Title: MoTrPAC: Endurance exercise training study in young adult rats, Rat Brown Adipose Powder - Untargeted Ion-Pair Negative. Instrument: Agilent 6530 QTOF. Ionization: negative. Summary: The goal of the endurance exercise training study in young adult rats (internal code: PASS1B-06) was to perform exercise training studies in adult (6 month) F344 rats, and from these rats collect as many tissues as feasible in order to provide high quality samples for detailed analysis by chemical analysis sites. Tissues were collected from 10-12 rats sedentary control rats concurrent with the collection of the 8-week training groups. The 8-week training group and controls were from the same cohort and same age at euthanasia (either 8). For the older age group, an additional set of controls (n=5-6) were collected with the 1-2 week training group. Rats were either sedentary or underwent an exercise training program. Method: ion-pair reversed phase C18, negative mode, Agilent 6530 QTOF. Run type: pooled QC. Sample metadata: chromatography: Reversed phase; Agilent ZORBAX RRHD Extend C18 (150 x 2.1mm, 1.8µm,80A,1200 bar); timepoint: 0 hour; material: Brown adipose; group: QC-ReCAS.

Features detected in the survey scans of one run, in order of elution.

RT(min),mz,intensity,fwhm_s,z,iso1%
10.56,1109.762,2.0e3,4,2,86
10.56,774.199,1.9e3,5,1,43
10.56,253.123,1.8e3,6,-,-
10.58,527.045,5.9e3,7,1,34
10.58,770.021,5.6e3,7,1,33
10.58,512.114,5.3e3,7,1,25
10.58,594.049,4.9e3,7,1,28
10.58,855.000,3.7e3,7,1,31
10.58,130.944,3.6e3,10,-,-
10.58,679.028,3.2e3,7,1,35
10.58,594.114,2.1e3,7,-,-
10.58,506.098,2.0e3,7,-,-
10.59,848.981,2.7e3,6,-,-
10.59,597.091,2.0e3,8,-,-
10.61,231.943,6.6e3,14,-,-
10.61,432.126,4.7e3,6,1,20
10.61,429.152,3.0e3,4,-,-
10.63,316.921,8.2e3,17,-,-
10.63,517.105,2.2e3,4,-,-
10.63,602.076,2.0e3,10,-,-
10.64,225.926,8.4e3,11,-,-
10.64,650.815,4.9e3,10,-,-
10.64,685.987,3.7e3,5,-,-
10.64,565.837,3.5e3,14,-,-
10.66,601.009,8.1e3,6,1,28
10.66,707.968,5.3e3,5,1,20
10.66,395.883,4.5e3,9,-,-
10.66,622.992,4.4e3,6,-,-
10.66,792.946,3.9e3,6,1,21
10.66,877.923,3.8e3,6,1,31
10.66,735.792,3.6e3,14,-,-
10.66,962.899,2.9e3,6,1,37
10.66,820.769,2.7e3,13,-,-
10.66,905.747,2.5e3,11,-,-
10.66,990.724,1.9e3,18,-,-
10.68,1047.876,2.7e3,6,-,-
10.68,480.859,2.3e3,14,-,-
10.68,310.904,2.1e3,12,-,-
10.69,283.083,2.5e3,6,-,-
10.73,806.132,4.4e3,6,1,38
10.73,891.109,3.6e3,5,1,33
10.73,976.087,3.2e3,5,1,24
10.73,525.033,2.9e3,6,1,37
10.73,1061.061,2.8e3,5,1,42
10.74,869.127,2.6e3,6,1,44
10.83,505.988,4.9e3,13,-,-
10.84,480.114,5.8e3,6,1,27
10.84,527.970,2.1e3,11,1,21
10.94,497.076,3.0e3,5,-,-
11.03,352.247,2.0e3,17,1,27
11.04,1115.994,2.5e3,3,1,59
11.06,217.003,1.9e3,29,-,-
11.08,541.030,1.8e3,5,1,45
11.09,412.964,5.5e3,5,1,18
11.09,598.179,2.9e3,5,-,-
11.16,462.191,3.6e3,15,-,-
11.16,535.234,2.2e3,6,-,-
11.21,194.988,6.0e3,7,-,-
11.21,130.992,3.4e3,12,-,-
11.23,100.934,8.5e3,16,-,-
11.23,395.149,6.5e3,25,1,31
11.23,161.914,5.2e3,28,-,-
11.23,241.011,3.7e3,7,-,-
11.23,379.297,2.3e3,6,1,29
11.23,459.193,2.2e3,7,-,-
11.23,178.978,2.0e3,6,-,-
11.24,116.928,5.2e3,20,-,-
11.26,63.993,6.4e3,9,-,-
11.26,1166.697,4.0e3,15,-,-
11.26,99.926,3.3e3,12,-,-
11.28,62.989,4.4e3,9,-,-
11.28,112.986,3.4e3,6,-,-
11.28,128.950,2.9e3,15,-,-
11.29,226.995,5.6e3,6,-,-
11.29,101.934,1.9e3,11,-,-
11.31,1071.175,3.1e3,8,1,45
11.33,1081.719,4.4e3,22,1,11
11.33,618.205,3.7e3,5,1,31
11.33,207.012,2.7e3,6,-,-
11.33,1122.997,2.0e3,17,-,-
11.33,125.982,1.9e3,6,-,-
11.33,346.057,1.8e3,25,-,-
11.34,741.809,8.2e3,28,-,-
11.34,996.742,5.9e3,20,-,-
11.34,602.210,5.8e3,10,-,-
11.34,133.924,2.4e3,18,-,-
11.34,1038.019,2.2e3,20,1,34
11.36,565.837,2.9e3,11,-,-
11.36,868.064,2.6e3,15,-,-
11.36,586.214,2.5e3,8,1,29
11.36,953.041,2.1e3,35,-,-
11.38,310.904,3.1e3,5,-,-
11.38,788.089,2.2e3,6,1,26
11.38,480.859,2.1e3,22,-,-
11.39,395.882,3.6e3,6,-,-
11.39,766.108,3.2e3,6,1,43
11.41,321.044,8.0e3,5,-,-
11.41,585.250,3.4e3,6,-,-
11.43,297.099,2.8e3,5,-,-
11.44,415.213,4.1e3,6,-,-
11.44,478.187,1.9e3,6,1,32
11.46,399.323,6.1e3,8,1,28
11.46,692.128,2.3e3,5,-,-
11.47,402.297,7.1e3,7,1,25
11.49,226.996,3.5e3,14,-,-
11.49,339.303,3.4e3,10,1,28
11.49,549.169,2.5e3,6,1,45
11.49,830.101,2.0e3,5,-,-
11.51,808.119,4.0e3,6,1,33
11.51,432.181,2.2e3,5,-,-
11.52,231.944,6.3e3,52,-,-
11.52,797.101,2.4e3,7,1,41
11.52,1137.011,2.0e3,7,1,44
11.52,627.147,1.9e3,6,-,-
11.54,882.079,3.3e3,6,1,28
11.54,712.125,2.8e3,8,-,-
11.54,1052.035,2.5e3,8,1,25
11.56,919.023,3.5e3,8,1,46
11.56,360.239,3.1e3,5,-,-
11.56,369.240,3.0e3,6,-,-
11.56,967.055,2.8e3,7,1,34
11.56,733.808,2.4e3,6,1,29
11.67,168.990,8.0e3,6,-,-
11.67,477.183,6.7e3,5,1,21
11.69,343.260,2.3e3,8,-,-
11.71,499.185,1.8e3,5,-,-
11.72,357.312,3.5e3,9,1,32
11.72,380.033,2.1e3,6,-,-
11.79,465.226,1.9e3,6,-,-
11.81,485.334,3.0e3,9,1,41
11.84,259.002,2.3e3,20,-,-
11.91,180.990,3.1e3,10,-,-
11.91,226.145,2.0e3,6,-,-
11.92,244.986,5.1e3,9,-,-
11.96,276.993,2.8e3,8,-,-
11.97,509.190,1.9e3,11,-,-
12.01,826.787,7.2e3,31,-,-
12.01,343.260,4.5e3,9,1,29
12.01,943.997,2.3e3,7,2,102
12.02,357.313,3.9e3,8,1,17
12.04,911.764,6.8e3,30,1,10
12.04,1081.718,5.1e3,28,-,-
12.04,1166.695,3.8e3,29,-,-
12.04,1038.018,2.3e3,11,-,-
12.07,211.134,2.0e3,8,-,-
12.09,905.746,4.1e3,5,-,-
12.09,1075.701,3.5e3,4,-,-
12.09,1160.680,2.7e3,4,-,-
12.09,387.026,2.6e3,8,-,-
12.09,390.001,2.3e3,11,-,-
12.11,143.992,4.8e3,10,-,-
12.11,141.017,4.6e3,6,-,-
12.11,545.018,2.2e3,6,-,-
12.12,463.014,5.6e3,9,-,-
12.12,465.988,4.3e3,7,-,-
12.12,468.962,2.4e3,8,-,-
12.12,386.958,2.4e3,10,-,-
12.12,644.091,2.2e3,23,-,-
12.12,547.991,2.1e3,5,-,-
12.12,1069.686,2.1e3,22,-,-
12.12,305.024,2.0e3,7,-,-
12.14,222.953,8.5e3,12,-,-
12.14,565.838,5.8e3,25,-,-
12.14,383.985,5.6e3,11,-,-
12.14,301.981,5.2e3,9,-,-
12.14,459.971,4.1e3,7,-,-
12.14,380.941,3.2e3,9,-,-
12.14,541.973,2.5e3,7,-,-
12.16,377.967,6.7e3,7,-,-
12.16,559.821,4.6e3,10,-,-
12.16,456.998,4.5e3,8,-,-
12.16,539.000,3.5e3,6,-,-
12.16,243.900,3.2e3,18,-,-
12.16,808.029,2.8e3,8,1,22
12.16,462.945,2.1e3,8,-,-
12.16,723.052,2.1e3,10,-,-
12.16,501.958,1.8e3,6,-,-
12.16,240.925,1.8e3,6,-,-
12.16,544.946,1.8e3,6,-,-
12.17,644.798,4.9e3,11,-,-
12.17,474.842,3.8e3,10,-,-
12.17,814.753,3.8e3,17,-,-
12.17,729.776,3.7e3,12,-,-
12.17,984.707,3.2e3,19,-,-
12.17,234.977,3.1e3,23,-,-
12.17,389.866,2.3e3,8,-,-
12.17,977.984,2.0e3,9,-,-
12.17,386.890,1.8e3,5,-,-
12.19,310.905,6.0e3,16,-,-
12.19,899.729,2.5e3,20,-,-
12.19,808.736,2.0e3,7,-,-
12.21,237.950,1.8e3,27,-,-
12.22,395.882,7.3e3,24,-,-
12.22,480.860,5.1e3,25,-,-
12.24,650.815,5.3e3,44,-,-
12.26,389.241,3.9e3,9,1,26
12.27,119.036,2.1e3,12,-,-
12.31,820.770,4.5e3,53,-,-
12.31,430.330,3.9e3,8,1,30
12.31,427.354,2.4e3,7,-,-
12.32,386.230,2.5e3,7,-,-
12.32,380.280,2.0e3,5,-,-
12.32,242.177,1.8e3,5,-,-
12.36,210.150,7.5e3,5,1,14
12.36,735.792,5.3e3,45,-,-
12.36,276.993,1.9e3,19,-,-
12.37,408.056,5.8e3,6,-,-
12.37,905.747,4.0e3,49,-,-
12.37,343.261,2.5e3,8,-,-
12.39,1160.679,2.8e3,11,-,-
12.39,311.122,2.0e3,7,-,-
12.41,1075.702,3.2e3,47,-,-
12.46,748.153,2.5e3,6,1,35
12.46,839.150,2.5e3,6,-,-
12.46,1003.086,2.3e3,6,-,-
12.46,493.032,1.8e3,9,-,-
12.47,924.127,4.3e3,6,1,36
12.47,1009.104,3.2e3,7,1,36
12.47,437.019,2.7e3,8,-,-
12.47,417.016,2.6e3,17,-,-
12.47,1094.081,2.6e3,7,-,-
12.47,1179.060,2.4e3,7,-,-
12.47,431.023,2.3e3,38,-,-
12.47,833.130,2.2e3,6,-,-
12.47,405.229,2.2e3,4,-,-
12.47,754.172,2.1e3,6,-,-
12.47,918.111,2.0e3,7,-,-
12.47,559.037,1.9e3,8,-,-
12.49,485.029,1.9e3,9,-,-
12.51,465.018,2.4e3,11,-,-
12.51,449.021,2.2e3,5,-,-
12.51,525.024,2.0e3,6,-,-
12.52,309.000,2.0e3,15,-,-
12.54,447.027,2.5e3,19,-,-
12.56,419.026,1.9e3,17,-,-
12.57,990.725,3.1e3,46,-,-
12.57,294.985,3.1e3,6,-,-
12.57,495.029,2.7e3,11,-,-
12.57,230.987,2.1e3,10,-,-
12.57,561.035,2.1e3,8,-,-
12.59,497.028,3.1e3,12,-,-
12.59,621.030,2.0e3,13,-,-
12.61,445.025,2.3e3,22,-,-
12.61,475.029,2.2e3,21,-,-
12.61,515.029,2.2e3,23,-,-
12.61,385.017,1.9e3,8,-,-
12.62,551.034,1.9e3,21,-,-
12.62,605.032,1.8e3,5,-,-
12.64,455.018,3.0e3,16,-,-
12.64,415.020,2.0e3,9,-,-
12.64,637.031,1.9e3,11,-,-
12.66,512.269,6.1e3,6,1,40
12.66,405.016,2.7e3,43,-,-
12.66,501.025,2.3e3,13,-,-
12.66,507.028,2.3e3,22,-,-
12.66,477.029,2.2e3,26,-,-
12.66,371.005,1.9e3,36,-,-
12.66,361.010,1.8e3,19,-,-
12.67,454.051,3.1e3,5,-,-
12.67,484.375,2.7e3,8,-,-
12.69,571.027,2.1e3,12,-,-
12.69,617.043,1.9e3,9,-,-
12.71,419.025,2.3e3,11,-,-
12.71,603.040,2.2e3,7,-,-
12.72,525.281,4.4e3,5,1,30
12.72,509.034,2.8e3,13,-,-
12.72,455.024,2.5e3,6,-,-
12.72,645.028,2.5e3,9,-,-
12.72,549.022,2.3e3,15,-,-
12.72,621.039,1.9e3,9,-,-
12.74,625.032,2.2e3,18,-,-
12.74,685.037,2.0e3,4,-,-
12.76,329.191,3.3e3,6,-,-
12.76,529.032,2.6e3,8,-,-
12.76,491.025,2.3e3,17,-,-
12.76,616.291,2.2e3,7,1,37
12.76,392.186,2.1e3,5,-,-
12.76,514.024,1.8e3,16,-,-
12.77,373.013,2.3e3,32,-,-
12.77,330.194,2.3e3,5,-,-
12.77,503.026,2.2e3,12,-,-
12.79,513.025,2.9e3,33,-,-
12.79,635.032,1.9e3,21,-,-
12.81,571.038,2.5e3,19,-,-
12.81,777.060,2.0e3,13,-,-
12.82,437.021,3.4e3,43,-,-
12.82,601.029,2.8e3,20,1,40
12.82,581.022,2.8e3,14,-,-
12.82,651.031,2.5e3,8,-,-
12.82,711.037,2.1e3,8,-,-
12.84,387.016,2.3e3,10,-,-
12.84,550.019,2.2e3,32,-,-
12.84,431.288,2.0e3,8,-,-
12.84,369.001,2.0e3,8,-,-
12.86,573.034,3.1e3,19,-,-
12.86,535.035,2.2e3,13,-,-
12.86,326.995,2.2e3,10,-,-
12.87,425.338,2.5e3,8,-,-
12.87,363.007,2.2e3,49,-,-
12.87,357.007,2.0e3,12,-,-
12.87,457.028,1.9e3,31,-,-
12.87,699.037,1.9e3,14,-,-
12.89,597.032,2.7e3,19,-,-
12.89,643.029,2.4e3,27,-,-
12.89,449.019,2.3e3,14,-,-
12.89,781.039,2.3e3,8,-,-
12.89,330.999,2.0e3,19,-,-
12.91,421.009,3.3e3,8,-,-
12.91,400.245,2.3e3,5,-,-
12.91,394.297,1.9e3,4,-,-
12.92,403.011,2.5e3,33,-,-
12.92,373.009,2.0e3,17,-,-
12.94,595.028,4.2e3,32,-,-
12.94,473.018,4.1e3,17,-,-
12.94,401.338,4.1e3,6,-,-
12.94,511.028,3.3e3,32,-,-
12.94,423.010,3.1e3,50,-,-
12.96,391.006,3.7e3,20,-,-
12.96,433.012,3.3e3,15,-,-
12.96,553.029,2.6e3,27,-,-
12.96,471.020,2.6e3,30,-,-
12.96,755.042,2.4e3,13,-,-
12.96,475.022,2.4e3,6,-,-
12.96,401.011,2.3e3,11,-,-
12.96,383.010,2.3e3,33,-,-
12.96,759.042,2.1e3,13,-,-
12.96,454.050,2.0e3,6,-,-
12.96,644.043,1.9e3,9,-,-
12.96,787.040,1.9e3,12,-,-
12.96,616.031,1.8e3,10,-,-
12.97,501.028,4.1e3,26,-,-
12.97,481.022,3.4e3,5,1,48
12.97,489.020,3.1e3,22,-,-
12.97,447.017,2.5e3,37,-,-
12.97,381.008,2.4e3,11,-,-
12.97,445.024,2.0e3,8,-,-
12.99,565.025,3.5e3,20,1,47
12.99,453.014,3.4e3,44,-,-
12.99,657.029,3.4e3,8,-,-
12.99,389.008,2.0e3,45,-,-
12.99,407.011,1.9e3,27,-,-
12.99,538.028,1.9e3,20,-,-
12.99,379.006,1.9e3,15,-,-
13.01,428.276,3.9e3,5,1,29
13.01,465.015,3.6e3,36,-,-
13.01,161.914,2.7e3,31,-,-
13.01,415.011,2.5e3,27,-,-
13.01,938.141,2.1e3,5,-,-
13.01,552.021,1.9e3,7,-,-
13.02,558.328,6.9e3,6,1,28
13.02,451.021,2.8e3,13,-,-
13.02,555.354,2.6e3,4,-,-
13.02,564.030,2.4e3,17,-,-
13.02,419.016,2.3e3,18,-,-
13.02,399.014,2.1e3,10,-,-
13.02,443.018,2.1e3,14,-,-
13.02,534.029,1.8e3,14,-,-
13.04,632.033,2.1e3,12,-,-
13.04,584.034,2.1e3,15,-,-
13.05,487.019,5.2e3,45,-,-
13.05,681.034,3.7e3,19,-,-
13.05,717.038,3.0e3,24,-,-
13.05,427.013,2.5e3,28,-,-
13.05,500.015,2.1e3,42,-,-
13.05,431.014,2.0e3,27,-,-
13.05,530.018,2.0e3,8,-,-
13.05,377.003,2.0e3,21,-,-
13.05,610.034,2.0e3,18,-,-
13.05,825.050,1.9e3,20,-,-
13.05,604.036,1.9e3,10,-,-
13.07,519.024,4.5e3,43,-,-
13.07,469.019,4.1e3,25,-,-
13.07,571.032,4.0e3,29,-,-
13.07,517.017,3.8e3,9,-,-
13.07,499.021,3.7e3,49,-,-
13.07,441.005,3.6e3,56,-,-
13.07,567.029,3.5e3,24,-,-
13.07,525.029,3.4e3,20,-,-
13.07,515.026,3.4e3,35,-,-
13.07,425.017,2.5e3,15,-,-
13.07,624.038,1.9e3,22,-,-
13.07,429.014,1.9e3,25,-,-
13.07,373.006,1.9e3,8,-,-
13.09,551.029,5.1e3,38,-,-
13.09,533.031,4.1e3,23,-,-
13.09,585.033,3.8e3,32,-,-
13.09,511.023,3.5e3,15,1,47
13.09,653.037,3.3e3,19,-,-
13.09,479.023,3.2e3,44,-,-
13.09,471.011,2.8e3,37,-,-
13.09,401.005,2.5e3,45,-,-
13.09,343.261,2.2e3,4,-,-
13.09,612.029,2.1e3,9,-,-
13.09,789.036,2.1e3,11,-,-
13.09,417.010,2.0e3,32,-,-
13.09,574.035,1.9e3,7,-,-
13.09,411.011,1.9e3,5,-,-
13.10,143.108,7.0e3,5,-,-
13.10,385.270,5.4e3,7,-,-
13.10,561.031,4.8e3,18,-,-
